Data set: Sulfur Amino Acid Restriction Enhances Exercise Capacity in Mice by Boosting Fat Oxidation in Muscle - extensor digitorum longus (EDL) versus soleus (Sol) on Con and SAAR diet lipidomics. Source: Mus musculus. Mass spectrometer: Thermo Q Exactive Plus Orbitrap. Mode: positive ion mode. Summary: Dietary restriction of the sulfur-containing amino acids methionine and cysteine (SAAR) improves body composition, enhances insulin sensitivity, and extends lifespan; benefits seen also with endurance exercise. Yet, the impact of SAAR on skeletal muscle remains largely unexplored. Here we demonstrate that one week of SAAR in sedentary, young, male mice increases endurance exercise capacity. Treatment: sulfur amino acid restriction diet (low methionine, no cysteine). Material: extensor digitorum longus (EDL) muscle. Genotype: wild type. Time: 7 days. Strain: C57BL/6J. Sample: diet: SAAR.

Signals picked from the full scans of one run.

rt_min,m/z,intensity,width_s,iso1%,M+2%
9.46,870.549,3.8e6,36,52,16
9.49,256.263,2.8e6,14,19,-
9.51,313.216,1.6e7,11,24,2
9.51,335.198,3.1e6,10,24,-
9.58,305.247,8.6e6,21,21,-
9.65,287.237,1.2e7,21,22,2
9.67,255.210,3.5e6,19,20,-
9.67,313.273,2.5e6,21,21,-
9.74,259.242,4.7e6,13,20,-
9.79,273.221,5.2e6,18,21,-
9.81,320.258,4.5e6,18,23,-
9.91,325.213,5.0e6,17,21,-
9.91,271.205,3.5e6,13,21,-
10.00,681.650,6.6e7,11,46,11
10.00,780.754,6.9e6,10,55,16
10.00,704.630,5.4e6,17,24,4
10.00,754.738,3.4e6,8,50,15
10.00,326.305,3.3e6,10,22,-
10.00,768.754,3.1e6,10,53,13
10.07,701.619,2.3e8,13,49,15
10.07,723.599,3.5e7,13,49,12
10.07,788.723,1.0e7,17,54,15
10.07,759.671,4.1e6,17,46,10
10.07,665.596,3.0e6,13,39,10
10.09,800.723,3.0e7,15,55,15
10.09,774.707,1.2e7,17,54,14
10.09,746.676,1.1e7,15,52,12
10.09,265.252,5.5e6,14,20,-
10.09,818.733,4.8e6,14,51,16
10.09,283.262,2.6e6,17,20,-
10.14,404.294,2.9e6,11,30,-
10.16,393.372,3.4e6,11,23,-
10.18,275.236,3.5e6,27,20,-
10.25,395.387,2.1e7,13,28,3
10.25,459.265,4.1e6,11,28,-
10.25,412.414,4.0e6,11,25,-
10.32,365.221,4.5e7,10,25,3
10.32,465.430,3.1e6,15,32,5
10.35,418.310,2.6e6,14,32,-
10.51,284.294,3.4e6,17,20,-
10.53,425.290,2.7e6,13,20,5
10.60,774.515,4.2e6,13,49,13
10.70,729.650,4.9e6,13,50,12
10.81,790.559,9.6e6,18,48,26
10.81,332.292,3.7e6,10,20,-
10.81,310.310,3.7e6,12,23,-
10.81,381.297,2.7e6,10,20,17
10.81,375.325,2.6e6,73,24,-
10.84,723.600,2.5e7,14,49,13
10.84,474.313,1.0e7,10,32,5
10.84,812.541,4.2e6,12,44,-
10.84,496.295,3.2e6,8,30,-
10.84,573.418,3.2e6,11,36,-
10.86,366.097,6.7e6,10,20,31
10.86,401.341,5.1e6,12,26,-
10.86,860.541,4.3e6,11,53,12
10.88,344.116,1.6e7,10,20,33
10.88,271.242,3.6e6,11,21,-
10.91,838.559,1.2e7,18,50,13
10.97,375.181,4.6e6,11,22,-
11.11,529.344,5.3e6,10,36,6
11.14,354.336,7.5e6,10,22,3
11.16,571.354,2.7e6,35,35,-
11.21,338.341,9.2e6,13,22,3
11.23,435.419,2.8e6,13,31,-
11.33,360.325,2.7e7,11,26,3
11.33,437.435,1.3e7,11,32,4
11.33,454.461,6.3e6,11,30,4
11.33,433.415,3.4e6,11,30,-
11.33,447.430,3.2e6,11,33,21
11.33,459.430,2.9e6,11,34,4
11.47,391.284,7.3e7,13,26,3
11.47,490.389,1.4e7,13,34,5
11.47,413.265,8.5e6,13,25,3
11.47,279.159,4.1e6,13,17,-
11.47,803.542,3.6e6,8,52,15
11.49,464.373,9.4e6,14,32,5
11.49,478.389,7.3e6,13,32,5
11.49,436.341,4.7e6,13,27,4
11.54,371.315,6.8e6,10,22,2
11.58,379.237,3.1e7,10,27,3
11.63,338.186,5.7e6,10,22,-
11.84,390.278,3.6e6,13,-,-
11.86,338.341,7.8e7,17,24,3
11.86,439.251,6.6e6,13,20,8
11.89,675.676,9.7e6,8,51,13
11.91,697.658,7.8e6,8,44,11
11.91,479.244,3.2e6,10,19,8
11.96,360.323,1.0e8,10,24,3
11.98,331.157,3.6e6,11,11,8
12.00,723.600,3.8e7,12,50,12
12.00,413.266,7.3e6,12,25,-
12.00,964.614,5.7e6,10,57,22
12.00,969.569,4.0e6,10,60,18
12.00,724.488,2.8e6,10,39,-
12.00,702.507,2.8e6,12,46,11
12.00,553.263,2.7e6,10,30,13
12.00,704.635,2.6e6,12,27,-
12.07,700.489,9.6e6,10,39,6
12.07,750.504,3.5e6,10,41,-
12.09,678.506,9.9e6,19,42,9
12.12,441.372,2.7e6,56,-,-
12.21,637.624,3.8e6,11,43,10
12.28,728.522,6.8e6,28,42,10
12.30,657.592,2.2e7,10,46,10
12.30,679.574,5.2e6,8,47,12
12.30,756.697,3.3e6,13,53,-
12.33,366.372,1.2e7,10,24,3
12.42,388.357,4.5e7,11,28,4
12.42,475.462,8.5e6,10,34,-
12.42,461.446,7.4e6,10,34,6
12.42,479.482,7.3e6,11,35,6
12.42,496.508,6.4e6,10,36,6
12.42,487.462,5.9e6,11,34,6
12.42,775.709,2.9e6,21,47,13
12.49,719.569,2.5e6,20,37,8
12.51,704.521,2.8e7,18,43,10
12.56,802.537,6.1e6,17,53,-
12.63,934.639,6.1e6,10,63,21
12.63,766.558,2.9e6,17,-,-
12.70,683.608,6.4e6,14,46,-
12.70,904.590,5.0e6,21,47,15
12.70,928.590,3.0e6,21,50,15
12.79,800.518,6.2e6,17,43,-
12.79,752.519,2.7e6,21,49,-
12.82,778.537,1.3e8,15,48,-
12.82,730.537,6.5e7,22,45,11
12.89,754.537,2.8e7,18,48,-
12.89,828.552,2.0e7,17,54,-
12.91,703.574,4.9e7,21,44,10
12.93,712.468,6.5e6,15,47,12
13.00,836.541,1.1e7,22,51,14
13.00,718.537,5.2e6,19,40,12
13.07,804.553,2.3e8,17,52,-
13.07,826.534,8.2e6,18,55,-
13.09,780.552,6.2e7,33,49,-
13.09,665.654,1.9e7,11,45,10
13.09,695.443,5.5e6,10,48,13
13.09,736.490,4.1e6,15,43,10
13.12,786.505,6.4e6,15,53,15
13.16,756.552,9.1e7,22,48,12
13.19,706.537,1.3e8,17,44,11
13.19,728.519,4.6e6,15,42,-
13.19,784.727,4.2e6,10,56,-
13.19,707.603,3.7e6,10,47,12
13.19,758.712,2.9e6,12,47,14
13.19,772.728,2.6e6,11,50,17
13.21,685.623,7.1e7,10,49,12
13.21,667.612,3.2e6,10,47,18
13.21,702.649,3.0e6,10,47,14
13.23,531.407,8.2e6,10,31,6
13.26,421.284,2.7e7,10,27,4
13.28,878.568,5.2e6,14,58,-
13.32,792.552,2.3e7,15,49,13
13.32,762.505,2.2e7,14,49,12
13.32,744.552,8.2e6,17,41,12
13.35,854.568,8.5e6,14,56,-
13.35,768.552,5.6e6,15,43,10
13.35,729.590,4.2e6,19,42,12
13.37,830.568,1.9e8,14,54,16
13.37,852.549,4.7e6,17,54,-
13.46,754.534,9.0e6,14,40,-
13.49,732.553,3.6e8,15,45,11
13.49,390.335,1.8e7,8,27,3
13.49,717.590,2.8e6,18,44,10
13.51,818.567,1.1e7,12,55,14
13.51,794.569,5.0e6,12,50,12
13.51,880.584,4.5e6,12,62,19
13.51,836.520,3.3e6,12,54,-
13.51,770.568,3.3e6,14,46,15
13.53,550.628,3.2e6,11,39,7
13.58,720.553,6.5e6,18,42,10
13.60,788.522,4.1e7,14,49,13
13.60,828.549,7.7e6,26,52,-
13.72,806.569,1.1e9,21,50,-
13.72,758.569,2.9e8,24,47,12
13.72,810.577,3.8e6,15,-,-
13.81,838.536,4.4e6,19,63,16
13.85,782.569,3.0e8,19,49,-
13.95,983.873,1.2e7,14,67,24
13.95,746.569,1.0e7,14,45,12
13.97,832.583,1.2e8,11,54,-
13.99,808.582,3.6e8,17,49,14
13.99,830.566,3.3e6,15,49,-
14.02,764.522,1.7e8,15,48,12
14.04,731.606,7.2e7,17,48,11
14.06,716.522,6.5e6,15,40,10
14.09,740.521,9.5e6,14,48,7
14.11,784.583,1.2e8,21,48,14
14.11,772.526,5.5e6,12,48,14
14.11,454.107,4.3e6,11,24,73
14.11,641.302,3.0e6,10,28,-
14.15,734.569,2.4e8,14,45,11
14.15,756.551,2.8e6,12,43,-
14.18,772.583,9.0e6,18,50,12
14.20,790.538,1.1e8,14,51,14
14.20,790.571,6.8e7,14,52,-
14.20,820.583,3.0e7,17,51,-
14.20,536.165,4.2e6,10,39,25
14.22,535.435,1.0e7,10,35,7
14.25,767.539,9.8e6,14,24,5
14.25,766.571,6.6e6,15,47,8
14.25,742.538,6.0e6,15,50,10
14.27,796.583,8.4e6,17,52,-
14.27,742.574,4.7e6,17,50,-
14.29,840.552,1.1e7,12,54,14
14.34,760.585,7.2e8,17,46,12
14.41,816.588,4.1e6,14,49,-
14.45,792.588,1.9e7,18,49,-
14.45,778.536,9.2e6,14,49,11
14.45,822.600,4.6e6,14,51,15
14.48,748.528,1.8e8,12,49,12
14.48,519.440,7.2e6,10,36,6
14.48,745.622,4.2e6,18,49,13
14.48,536.467,2.7e6,10,33,8
14.50,770.508,3.1e6,12,49,13
14.50,580.602,3.0e6,8,48,9
14.52,418.367,5.1e7,8,27,3
14.52,682.289,1.2e7,7,27,5
14.52,794.605,3.9e6,11,53,15
14.52,700.527,3.5e6,14,40,-
14.55,660.307,1.0e8,8,29,4
14.55,677.334,3.6e7,8,30,4
14.55,724.527,1.0e7,12,48,10
14.55,720.365,3.8e6,8,33,7
14.57,718.538,6.2e6,14,46,12
14.59,856.580,1.1e7,14,51,14
14.59,838.609,2.7e6,12,-,-
14.62,834.600,6.8e8,15,53,16
14.62,786.600,2.4e8,21,50,13
14.62,774.543,3.3e7,14,50,13
14.62,718.573,7.8e6,17,48,-
14.71,810.600,1.9e8,18,53,-
14.71,751.546,9.6e6,15,21,4
14.78,774.600,1.1e7,18,47,11
14.78,860.615,3.0e6,14,55,-
14.82,744.589,6.0e6,12,44,-
14.87,792.554,4.1e8,17,50,14
14.87,837.617,4.8e7,15,28,6
14.87,746.605,1.2e7,14,45,13
14.87,651.534,3.1e6,15,53,13
14.92,463.331,9.0e7,10,33,5
14.92,744.553,2.0e7,18,46,12
14.92,759.637,1.6e7,15,47,13
14.92,610.183,7.1e6,11,47,28
14.92,607.391,6.0e6,11,43,11
14.92,925.656,3.5e6,8,58,22
14.92,762.543,3.4e6,22,48,-
14.94,814.534,3.6e6,24,-,-
14.96,768.553,4.8e7,15,49,13
15.01,812.614,5.3e7,12,53,14
15.01,762.600,4.0e7,12,47,12
15.01,818.569,5.3e6,12,52,-
15.03,669.334,1.4e7,11,30,4
15.03,785.654,4.5e6,21,47,12
15.05,848.615,1.3e7,14,55,17
15.05,818.604,1.0e7,12,51,-
15.05,800.614,4.9e6,15,50,14
15.08,702.543,1.8e7,12,44,8
15.08,537.535,7.6e6,12,35,7
15.10,795.571,1.4e7,26,26,5
15.12,824.615,3.7e6,15,60,-
15.12,774.317,3.3e6,12,36,5
15.15,547.345,3.5e6,11,35,7
15.17,788.616,1.8e8,15,50,13
15.17,563.467,2.7e7,10,38,7
15.17,820.620,4.7e6,17,54,-
15.19,770.570,4.8e6,12,48,13
15.24,806.568,1.8e7,17,50,12
15.24,728.558,1.8e7,15,47,11
15.26,811.667,2.2e7,17,51,14
15.31,776.559,1.1e8,14,50,-
15.31,838.631,1.4e7,14,55,15
15.31,391.283,4.9e6,47,25,-
15.31,773.654,4.6e6,14,50,12
15.33,608.525,6.2e6,14,39,9
15.35,547.472,1.4e7,10,36,7
15.35,564.498,7.4e6,10,38,7
15.35,798.539,3.6e6,15,56,14
15.38,814.631,2.3e7,14,52,13
15.38,685.623,1.5e7,43,48,-
15.38,753.562,6.1e6,14,23,2
15.38,338.341,4.5e6,39,24,3
15.38,799.668,4.2e6,17,50,14
15.38,936.749,3.5e6,12,56,-
15.38,622.649,2.8e6,8,43,9
15.40,701.618,4.3e7,43,50,-
15.40,746.569,9.1e6,12,43,11
15.40,862.631,5.4e6,28,53,-
15.40,682.653,3.9e6,40,-,-
15.40,788.722,3.7e6,19,55,16
15.40,774.709,3.1e6,25,53,14
15.45,684.203,1.1e7,10,61,39
15.47,566.550,1.0e8,11,41,8
15.47,548.540,5.4e7,11,40,8
15.47,558.509,1.0e7,10,39,7
15.47,681.650,8.0e6,42,-,-
15.47,627.452,4.5e6,10,40,8
15.47,653.655,3.5e6,8,43,9
15.47,264.268,3.2e6,14,19,-
15.49,778.571,2.7e7,22,47,10
15.49,665.655,6.7e6,14,44,-
15.49,588.532,6.7e6,11,38,8
15.49,962.765,4.2e6,14,60,22
15.52,796.584,4.9e6,11,49,13
15.52,800.723,3.9e6,24,50,-
15.54,501.322,3.1e6,12,35,-
15.56,634.540,4.6e6,8,43,-
15.56,802.631,2.8e6,15,52,21
15.61,760.525,8.4e6,24,-,-
15.61,584.524,5.9e6,17,46,9
15.61,820.584,4.2e6,12,53,-
15.63,762.557,5.3e7,22,54,-
15.63,752.538,1.5e7,18,55,-
15.63,745.506,1.0e7,19,51,-
15.63,773.537,5.8e6,24,-,-
15.63,686.438,4.8e6,19,-,-
15.68,680.479,2.6e8,15,47,11
15.68,327.077,1.4e8,12,19,2
15.68,723.511,2.1e7,17,47,13
15.68,251.046,1.3e7,12,17,-
15.68,778.588,1.1e7,15,68,-
15.68,848.667,5.5e6,19,52,23
15.68,662.909,3.3e6,15,48,13
15.68,707.605,2.8e6,12,44,18
15.70,663.454,1.5e9,15,45,11
15.70,750.558,3.7e8,19,51,14
15.70,764.573,2.6e8,19,52,14
15.70,736.542,1.7e8,19,52,13
15.70,780.568,1.4e8,19,55,14
15.70,495.265,1.0e8,11,34,5
15.70,439.203,9.6e7,11,29,4
15.70,383.140,9.5e7,11,23,2
15.70,787.667,4.6e7,15,49,14
15.70,551.328,3.7e7,10,35,6
15.70,607.391,2.9e7,11,40,10
15.70,708.511,2.3e7,19,48,13
15.70,723.600,1.0e7,12,55,15
15.70,685.434,9.8e6,19,-,-
15.70,722.526,9.0e6,19,37,10
15.70,792.604,2.9e6,19,55,-
15.72,759.521,1.7e7,24,-,-
15.72,721.506,1.2e7,18,-,-
15.72,774.540,3.4e6,25,-,-
15.75,846.599,2.6e6,14,47,10
15.79,813.683,9.7e7,15,52,14
15.79,722.509,6.2e6,18,-,-
15.82,800.660,1.0e7,11,53,13
15.82,835.665,3.2e6,14,46,15
15.86,658.541,3.5e7,10,45,9
15.86,730.574,2.5e7,11,44,10
15.89,697.365,1.8e7,14,32,5
15.89,580.566,2.8e6,11,44,8
15.91,610.540,3.1e7,10,42,9
15.91,565.566,5.7e6,13,39,7
15.91,844.644,4.4e6,10,58,19
15.91,634.540,4.3e6,10,39,-
15.91,313.273,2.7e6,11,22,-
15.93,816.647,7.9e6,14,49,13
15.93,615.495,2.6e6,10,37,-
15.96,758.221,7.2e6,8,62,48
15.96,465.264,2.9e6,18,29,-
16.00,684.556,1.0e7,11,47,11
16.00,784.665,4.2e6,11,53,14
16.03,804.589,9.4e6,13,51,12
16.03,515.338,3.8e6,17,33,5
16.05,801.684,2.2e7,15,51,12
16.05,660.557,1.3e7,10,47,11
16.05,810.681,9.8e6,11,54,15
16.07,636.556,2.0e7,11,43,9
16.07,832.663,2.8e6,13,49,14
16.14,814.675,5.1e6,11,52,15
16.19,686.572,2.6e6,11,48,10
16.24,586.541,1.2e8,10,39,8
16.24,313.273,2.8e7,11,20,2
16.24,551.503,2.1e7,11,40,7
16.24,591.495,9.6e6,10,35,8
16.24,569.514,5.7e6,10,39,7
16.24,669.628,5.7e6,13,49,11
16.24,668.618,5.5e6,11,-,-
16.24,756.733,4.8e6,14,54,13
16.24,594.581,4.4e6,11,43,8
16.24,614.571,3.2e6,8,40,9
16.24,742.718,2.8e6,13,48,11
16.26,686.655,6.7e6,13,51,12
16.26,655.483,3.4e6,10,48,11
16.28,967.879,5.3e6,13,66,23
16.28,756.634,2.7e6,11,53,16
16.38,612.556,9.3e7,10,41,9
16.38,577.519,8.4e6,13,39,8
16.38,832.240,6.6e6,8,78,56
16.38,339.289,6.6e6,11,20,-
16.38,617.511,6.1e6,10,48,10
16.38,595.529,3.4e6,10,40,8
16.40,694.634,4.9e6,10,44,9
16.40,837.681,3.0e6,17,53,12
16.42,815.700,5.7e7,14,53,15
16.42,626.535,3.4e6,10,42,9
16.47,828.691,2.9e7,13,55,15
16.47,810.681,5.7e6,11,55,-
